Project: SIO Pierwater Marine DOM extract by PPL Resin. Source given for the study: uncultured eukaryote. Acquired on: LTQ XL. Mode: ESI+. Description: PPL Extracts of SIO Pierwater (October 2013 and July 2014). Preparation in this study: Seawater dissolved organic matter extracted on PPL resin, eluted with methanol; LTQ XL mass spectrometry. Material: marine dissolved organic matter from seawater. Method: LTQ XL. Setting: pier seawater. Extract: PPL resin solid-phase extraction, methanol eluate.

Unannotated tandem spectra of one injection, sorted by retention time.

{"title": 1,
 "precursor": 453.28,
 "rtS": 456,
 "peakList": [[435.274, 100], [421.196, 86], [393.370, 44], [379.266, 27], [409.370, 26], [322.329, 16], [391.366, 13], [365.220, 13], [425.347, 10], [351.323, 10]]}

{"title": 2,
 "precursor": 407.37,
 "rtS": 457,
 "peakList": [[375.201, 100], [389.259, 64], [363.302, 28], [347.264, 25], [333.271, 19], [390.399, 12], [331.241, 10], [319.135, 10], [361.379, 9], [371.283, 9]]}

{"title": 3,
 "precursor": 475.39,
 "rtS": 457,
 "peakList": [[457.372, 100], [443.318, 55], [431.270, 33], [362.364, 25], [415.336, 18], [458.434, 11], [401.335, 10], [413.366, 8], [439.379, 8], [387.331, 7]]}

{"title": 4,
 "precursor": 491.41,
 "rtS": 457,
 "peakList": [[459.288, 100], [473.278, 64], [447.256, 42], [431.261, 33], [417.282, 15], [429.310, 13], [460.321, 12], [455.278, 12], [403.170, 8], [415.382, 8]]}

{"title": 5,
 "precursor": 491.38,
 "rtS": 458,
 "peakList": [[459.239, 100], [473.255, 69], [447.321, 38], [431.292, 25], [417.405, 17], [429.341, 16], [455.322, 10], [403.410, 10], [415.262, 9], [463.359, 8]]}

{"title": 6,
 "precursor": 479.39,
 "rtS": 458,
 "peakList": [[447.262, 100], [461.264, 69], [435.302, 36], [419.261, 29], [405.178, 22], [417.333, 16], [391.271, 12], [377.246, 10], [403.310, 9], [448.400, 8]]}

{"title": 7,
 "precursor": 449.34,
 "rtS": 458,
 "peakList": [[417.285, 100], [431.291, 67], [389.224, 32], [405.281, 32], [375.312, 16], [387.239, 14], [361.314, 10], [419.345, 9], [413.229, 8], [373.253, 8]]}

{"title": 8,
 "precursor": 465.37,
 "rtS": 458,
 "peakList": [[433.242, 100], [447.264, 66], [421.272, 33], [405.271, 29], [391.304, 18], [403.343, 15], [361.248, 9], [377.309, 8], [389.319, 7], [419.293, 6]]}

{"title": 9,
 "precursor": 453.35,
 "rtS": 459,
 "peakList": [[435.341, 100], [421.238, 67], [422.165, 21], [393.314, 21], [436.331, 20], [379.346, 15], [409.350, 13], [394.332, 10], [391.223, 8], [425.216, 7]]}

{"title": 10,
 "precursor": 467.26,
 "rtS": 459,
 "peakList": [[435.247, 100], [449.343, 75], [407.306, 43], [393.321, 27], [423.383, 20], [405.318, 16], [379.382, 11], [339.190, 8], [421.264, 8], [365.350, 7]]}

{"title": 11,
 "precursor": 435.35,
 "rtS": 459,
 "peakList": [[403.270, 100], [417.281, 62], [404.254, 49], [391.246, 42], [418.352, 41], [375.311, 38], [373.341, 20], [392.324, 13], [361.409, 13], [376.396, 12]]}

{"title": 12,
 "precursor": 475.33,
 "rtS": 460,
 "peakList": [[457.364, 100], [443.260, 75], [431.280, 40], [362.359, 30], [415.312, 16], [413.364, 11], [458.484, 10], [401.261, 10], [447.332, 9], [399.275, 8]]}

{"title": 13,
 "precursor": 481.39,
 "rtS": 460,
 "peakList": [[449.339, 100], [463.276, 49], [421.323, 32], [437.296, 22], [407.257, 18], [419.368, 13], [445.289, 10], [377.282, 7], [405.316, 7], [393.233, 7]]}

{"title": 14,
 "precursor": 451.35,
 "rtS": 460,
 "peakList": [[419.201, 100], [433.307, 67], [391.180, 59], [420.354, 37], [407.240, 33], [434.369, 28], [389.264, 21], [363.303, 17], [408.395, 15], [377.417, 15]]}

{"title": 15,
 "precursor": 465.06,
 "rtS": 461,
 "peakList": [[433.266, 100], [447.378, 69], [432.210, 65], [446.399, 54], [405.329, 44], [421.368, 39], [391.270, 17], [420.389, 17], [403.281, 16], [404.228, 14]]}

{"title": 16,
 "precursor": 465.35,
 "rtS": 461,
 "peakList": [[433.244, 100], [447.258, 65], [405.233, 37], [421.224, 35], [391.326, 21], [403.294, 17], [377.320, 12], [389.285, 9], [429.236, 8], [337.249, 7]]}

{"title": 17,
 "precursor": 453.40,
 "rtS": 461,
 "peakList": [[421.245, 100], [435.304, 81], [393.270, 40], [379.248, 21], [409.292, 16], [322.347, 16], [422.268, 13], [365.301, 12], [391.327, 10], [425.339, 9]]}

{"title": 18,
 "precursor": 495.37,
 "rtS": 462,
 "peakList": [[463.270, 100], [477.285, 65], [435.289, 31], [451.325, 27], [421.319, 23], [433.249, 11], [407.384, 10], [419.150, 8], [393.326, 8], [391.196, 7]]}

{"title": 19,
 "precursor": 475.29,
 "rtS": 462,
 "peakList": [[457.362, 100], [443.294, 82], [431.389, 32], [362.350, 23], [415.231, 21], [401.155, 18], [413.425, 11], [347.332, 10], [458.421, 9], [387.306, 8]]}

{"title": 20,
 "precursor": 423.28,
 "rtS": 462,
 "peakList": [[391.196, 100], [405.215, 64], [363.203, 29], [379.280, 21], [349.353, 12], [373.222, 9], [361.343, 8], [335.294, 8], [406.313, 7], [387.320, 7]]}

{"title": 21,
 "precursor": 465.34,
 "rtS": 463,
 "peakList": [[433.262, 100], [447.307, 60], [405.197, 44], [421.320, 39], [391.286, 22], [403.268, 18], [377.210, 10], [437.408, 10], [419.366, 8], [361.206, 8]]}

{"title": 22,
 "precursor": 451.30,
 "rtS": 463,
 "peakList": [[419.257, 100], [433.245, 65], [391.286, 34], [407.380, 24], [377.288, 15], [389.304, 13], [434.348, 11], [420.212, 9], [363.328, 9], [392.219, 8]]}

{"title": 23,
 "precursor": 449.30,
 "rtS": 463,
 "peakList": [[417.269, 100], [431.258, 51], [389.320, 35], [405.298, 30], [418.367, 25], [432.390, 18], [375.391, 15], [387.279, 14], [413.432, 9], [390.376, 9]]}

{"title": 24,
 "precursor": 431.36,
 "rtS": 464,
 "peakList": [[399.217, 100], [413.247, 75], [400.305, 33], [387.282, 30], [414.349, 26], [371.241, 22], [395.305, 14], [372.259, 14], [385.188, 11], [355.261, 11]]}

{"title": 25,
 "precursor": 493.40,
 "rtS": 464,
 "peakList": [[461.226, 100], [475.239, 60], [449.237, 41], [433.202, 35], [431.336, 18], [419.254, 17], [405.199, 12], [417.183, 9], [457.366, 9], [462.351, 7]]}

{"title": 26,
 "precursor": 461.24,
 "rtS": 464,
 "peakList": [[429.271, 100], [443.345, 73], [417.347, 43], [401.243, 25], [399.227, 17], [442.523, 16], [428.479, 16], [387.308, 14], [444.341, 12], [373.360, 12]]}

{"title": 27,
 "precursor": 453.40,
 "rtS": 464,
 "peakList": [[435.348, 100], [421.273, 85], [393.312, 34], [379.253, 25], [422.330, 22], [409.270, 16], [391.255, 15], [436.356, 13], [365.352, 11], [322.324, 10]]}

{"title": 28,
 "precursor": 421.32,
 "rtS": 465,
 "peakList": [[389.207, 100], [403.156, 78], [377.157, 34], [361.254, 24], [359.276, 15], [347.337, 14], [333.248, 9], [393.334, 9], [385.221, 8], [345.276, 7]]}

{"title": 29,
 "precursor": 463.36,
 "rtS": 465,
 "peakList": [[431.265, 100], [445.241, 69], [419.293, 44], [403.191, 33], [389.270, 22], [401.306, 15], [387.146, 12], [375.273, 12], [433.332, 8], [417.316, 7]]}

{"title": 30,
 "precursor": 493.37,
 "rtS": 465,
 "peakList": [[461.326, 100], [475.270, 63], [433.204, 43], [449.354, 35], [419.375, 16], [431.306, 16], [405.321, 14], [417.205, 11], [457.405, 10], [447.297, 8]]}

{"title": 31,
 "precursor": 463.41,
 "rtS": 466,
 "peakList": [[431.227, 100], [445.208, 68], [419.217, 38], [401.306, 21], [403.286, 20], [389.351, 14], [375.252, 12], [335.302, 11], [432.355, 10], [427.360, 10]]}

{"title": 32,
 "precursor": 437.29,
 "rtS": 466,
 "peakList": [[405.177, 100], [419.171, 69], [393.176, 28], [377.241, 26], [363.220, 12], [375.219, 10], [420.335, 9], [401.204, 9], [349.278, 8], [406.252, 7]]}

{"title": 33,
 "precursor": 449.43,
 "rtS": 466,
 "peakList": [[417.230, 100], [431.268, 73], [418.241, 50], [389.287, 49], [432.401, 38], [405.250, 33], [375.288, 21], [387.295, 17], [406.323, 17], [361.324, 15]]}

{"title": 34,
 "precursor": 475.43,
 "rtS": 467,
 "peakList": [[457.352, 100], [443.289, 74], [431.325, 30], [362.302, 22], [415.252, 19], [458.414, 16], [401.342, 14], [413.330, 11], [399.331, 10], [444.322, 8]]}

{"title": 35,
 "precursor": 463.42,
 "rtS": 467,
 "peakList": [[431.283, 100], [445.312, 72], [419.374, 47], [403.265, 38], [389.244, 17], [401.277, 16], [413.261, 8], [446.341, 8], [427.398, 8], [387.337, 8]]}

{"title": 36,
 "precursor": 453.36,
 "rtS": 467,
 "peakList": [[435.375, 100], [421.228, 55], [393.228, 19], [322.264, 17], [422.297, 16], [436.287, 11], [409.305, 10], [391.353, 8], [394.340, 8], [417.311, 5]]}

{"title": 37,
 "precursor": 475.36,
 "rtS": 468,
 "peakList": [[457.338, 100], [443.265, 67], [431.294, 39], [362.400, 24], [415.242, 16], [401.211, 14], [458.480, 13], [439.303, 10], [413.351, 10], [399.329, 9]]}

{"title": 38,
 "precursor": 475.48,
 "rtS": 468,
 "peakList": [[457.343, 100], [443.280, 98], [431.276, 47], [458.371, 28], [362.363, 22], [415.314, 20], [413.376, 19], [439.316, 16], [387.167, 13], [444.359, 13]]}

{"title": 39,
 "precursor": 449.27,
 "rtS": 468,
 "peakList": [[417.240, 100], [431.278, 60], [405.270, 33], [389.249, 23], [430.414, 18], [416.271, 15], [387.357, 14], [413.298, 13], [375.259, 11], [361.265, 10]]}

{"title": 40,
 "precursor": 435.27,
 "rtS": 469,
 "peakList": [[403.241, 100], [417.274, 61], [391.328, 32], [375.258, 19], [418.311, 18], [361.353, 15], [389.250, 15], [373.332, 12], [404.220, 11], [407.283, 11]]}

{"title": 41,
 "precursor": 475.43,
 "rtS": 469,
 "peakList": [[457.349, 100], [443.266, 80], [431.288, 34], [415.310, 22], [362.342, 20], [458.456, 17], [401.364, 9], [413.363, 8], [439.274, 8], [387.331, 7]]}

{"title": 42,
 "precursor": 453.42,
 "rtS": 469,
 "peakList": [[435.422, 100], [421.235, 60], [422.362, 34], [393.297, 27], [436.437, 20], [379.414, 16], [394.326, 13], [417.370, 9], [228.160, 8], [409.237, 8]]}

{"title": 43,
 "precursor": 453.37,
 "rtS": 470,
 "peakList": [[435.333, 100], [421.254, 81], [393.270, 42], [409.354, 33], [379.315, 18], [422.265, 17], [436.321, 17], [322.374, 14], [391.355, 9], [392.394, 9]]}

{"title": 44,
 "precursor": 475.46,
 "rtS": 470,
 "peakList": [[457.361, 100], [443.273, 79], [431.303, 33], [458.440, 25], [362.407, 22], [415.171, 20], [413.324, 15], [439.352, 11], [401.352, 11], [444.382, 9]]}

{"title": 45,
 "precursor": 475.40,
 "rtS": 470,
 "peakList": [[457.296, 100], [443.283, 70], [475.397, 39], [431.269, 38], [362.372, 20], [415.234, 18], [458.367, 14], [413.237, 13], [347.245, 10], [444.244, 9]]}

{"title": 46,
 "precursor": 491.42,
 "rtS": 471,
 "peakList": [[459.303, 100], [473.288, 58], [447.379, 32], [431.313, 23], [429.343, 14], [417.368, 13], [460.328, 10], [455.309, 10], [415.328, 10], [403.371, 10]]}

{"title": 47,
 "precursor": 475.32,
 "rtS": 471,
 "peakList": [[457.390, 100], [443.274, 64], [431.288, 26], [362.397, 25], [415.328, 15], [401.315, 13], [413.375, 12], [347.279, 11], [399.293, 9], [439.347, 8]]}

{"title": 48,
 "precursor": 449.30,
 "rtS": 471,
 "peakList": [[417.218, 100], [431.274, 68], [405.304, 27], [389.276, 26], [375.272, 12], [387.368, 12], [432.294, 12], [418.236, 11], [413.392, 11], [373.365, 8]]}

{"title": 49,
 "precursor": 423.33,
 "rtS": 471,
 "peakList": [[391.259, 100], [405.279, 59], [363.220, 39], [379.290, 22], [392.339, 22], [349.309, 17], [406.343, 17], [319.328, 11], [347.184, 10], [335.325, 9]]}

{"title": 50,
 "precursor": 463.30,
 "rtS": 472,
 "peakList": [[431.273, 100], [445.273, 65], [419.235, 45], [403.218, 25], [389.357, 17], [401.364, 16], [413.349, 9], [375.317, 9], [387.347, 8], [427.227, 7]]}

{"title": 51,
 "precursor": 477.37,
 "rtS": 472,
 "peakList": [[445.245, 100], [459.247, 73], [433.316, 37], [417.265, 24], [415.281, 17], [403.310, 16], [389.236, 11], [441.337, 9], [427.232, 8], [401.328, 8]]}

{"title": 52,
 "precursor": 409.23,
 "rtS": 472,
 "peakList": [[377.215, 100], [391.259, 76], [349.288, 26], [365.230, 23], [335.352, 17], [347.269, 12], [392.282, 12], [333.227, 10], [363.221, 10], [321.177, 8]]}

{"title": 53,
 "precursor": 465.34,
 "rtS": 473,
 "peakList": [[433.345, 100], [447.250, 58], [405.229, 34], [421.276, 32], [403.319, 18], [391.268, 18], [389.330, 10], [429.335, 9], [334.982, 7], [419.328, 7]]}

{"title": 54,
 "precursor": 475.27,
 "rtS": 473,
 "peakList": [[457.331, 100], [443.196, 61], [362.431, 25], [431.370, 23], [415.233, 11], [401.310, 9], [413.325, 8], [439.327, 7], [249.258, 6], [344.354, 6]]}

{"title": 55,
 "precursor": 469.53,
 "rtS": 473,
 "peakList": [[437.222, 100], [451.256, 76], [409.194, 36], [425.299, 21], [395.275, 18], [452.295, 15], [438.296, 15], [407.212, 12], [433.329, 10], [423.270, 8]]}

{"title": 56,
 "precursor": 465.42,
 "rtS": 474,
 "peakList": [[433.296, 100], [447.280, 60], [405.247, 35], [421.277, 27], [391.281, 20], [403.270, 13], [377.362, 10], [429.318, 8], [448.166, 7], [361.300, 6]]}

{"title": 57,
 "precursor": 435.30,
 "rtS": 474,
 "peakList": [[403.215, 100], [417.265, 69], [391.270, 34], [375.342, 22], [361.257, 16], [373.279, 14], [404.196, 13], [418.315, 12], [399.326, 8], [307.326, 8]]}

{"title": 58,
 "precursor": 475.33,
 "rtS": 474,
 "peakList": [[457.344, 100], [443.273, 73], [431.363, 30], [362.357, 19], [415.209, 19], [401.211, 12], [458.410, 12], [413.370, 11], [387.345, 8], [444.380, 7]]}

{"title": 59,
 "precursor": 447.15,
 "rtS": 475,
 "peakList": [[415.285, 100], [429.285, 57], [403.191, 42], [428.458, 22], [414.366, 19], [387.336, 18], [385.274, 15], [371.325, 11], [419.234, 11], [373.331, 10]]}

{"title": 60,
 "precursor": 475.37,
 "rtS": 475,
 "peakList": [[457.365, 100], [443.253, 73], [431.282, 29], [362.417, 19], [415.281, 18], [458.445, 12], [413.297, 11], [399.255, 8], [401.336, 8], [387.342, 7]]}
